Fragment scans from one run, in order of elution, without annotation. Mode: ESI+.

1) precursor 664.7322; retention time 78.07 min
608.4469: 100; 646.8001: 53; 647.7696: 32; 607.3564: 19; 352.3994: 15; 629.6685: 13; 552.3640: 13; 609.4177: 3; 551.4096: 3

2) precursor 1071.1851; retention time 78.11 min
1071.1821: 100; 1054.2180: 74; 1053.1311: 37; 986.2644: 21; 1013.9200: 8; 836.7188: 8; 840.8242: 8; 983.1378: 8; 1012.7334: 7; 1011.4651: 7; 722.6184: 6; 1009.6476: 6; 956.6239: 6; 255.1690: 6; 953.7325: 5; 718.1068: 5; 817.5602: 5; 370.6708: 5

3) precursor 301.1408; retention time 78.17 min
283.2383: 100; 240.2944: 73; 241.1626: 40; 284.2689: 35; 245.0745: 32; 243.1540: 27; 229.2002: 18; 180.1227: 17; 230.2784: 15; 258.1596: 14; 244.1800: 13; 178.9719: 13; 265.1932: 11; 231.1428: 11; 259.1761: 11; 218.9191: 10; 225.1826: 10; 256.2005: 9

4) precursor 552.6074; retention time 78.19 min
534.6708: 100; 535.6606: 60; 296.3174: 53; 496.3652: 9; 297.3347: 9; 313.1381: 7

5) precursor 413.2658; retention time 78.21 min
413.2693: 100; 301.1030: 34; 395.2939: 11; 355.0709: 6; 353.3316: 5; 302.2281: 5; 396.2447: 3; 328.0605: 2; 354.2412: 2; 371.3071: 2; 356.1395: 2; 313.2244: 1; 189.0405: 1; 171.0383: 1; 269.2614: 1; 325.1414: 1; 185.0361: 1; 394.4608: 1

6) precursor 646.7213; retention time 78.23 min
341.3750: 100; 629.5436: 94; 628.6954: 38

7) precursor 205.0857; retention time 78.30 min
163.1084: 100; 149.0423: 66; 187.2253: 37; 188.1219: 35; 164.0912: 29; 105.1417: 13; 146.1417: 13; 104.0803: 12; 147.1917: 7; 148.1217: 7; 145.1146: 5; 107.1183: 5; 121.1107: 3; 161.1771: 3; 133.0464: 3

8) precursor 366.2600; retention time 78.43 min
154.1200: 100; 268.2989: 58; 309.0081: 46; 280.9225: 32; 332.2515: 27; 120.1245: 25; 151.1062: 24

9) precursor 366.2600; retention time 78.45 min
348.3262: 100; 306.1611: 73; 309.1974: 58; 349.2967: 52; 308.1501: 43; 307.0372: 37; 303.9388: 36; 324.0160: 27; 154.1299: 22; 281.0949: 18; 322.7466: 16; 281.9919: 16; 331.2940: 16; 221.1169: 14; 321.6581: 13; 254.2805: 12; 225.1259: 11; 294.2263: 11

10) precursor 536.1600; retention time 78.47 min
476.8698: 100; 299.0614: 77; 417.8566: 50; 281.0508: 42; 415.0363: 39; 149.0447: 30; 476.7590: 18; 320.9189: 17; 451.8625: 14; 167.0552: 12; 359.0280: 12; 344.9762: 10; 358.8434: 10; 434.8595: 10; 322.9144: 9; 302.9086: 8; 221.0842: 8; 223.0635: 7

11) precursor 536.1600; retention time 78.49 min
519.1290: 100; 503.1221: 37; 281.0445: 22; 476.9005: 6; 475.9248: 4; 517.7007: 3; 417.9272: 3

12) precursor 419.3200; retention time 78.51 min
275.1025: 100; 127.0504: 51; 293.1712: 30; 85.1098: 14; 149.0827: 14; 401.4366: 10; 361.0771: 9; 402.2573: 9; 359.1415: 8; 71.0886: 5; 360.1414: 4; 361.7628: 4; 326.7402: 2; 141.1711: 2; 400.7444: 2

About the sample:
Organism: Homo sapiens
Mass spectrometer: LTQ Orbitrap Velos
Sample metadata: method: lipidomics, positive mode, LTQ Orbitrap Velos, HSS T3 column; material: primary human airway epithelial cells; time: 0 h; treatment: icMERS-CoV infection; extract: MPLEx chloroform/methanol, organic phase
Dataset: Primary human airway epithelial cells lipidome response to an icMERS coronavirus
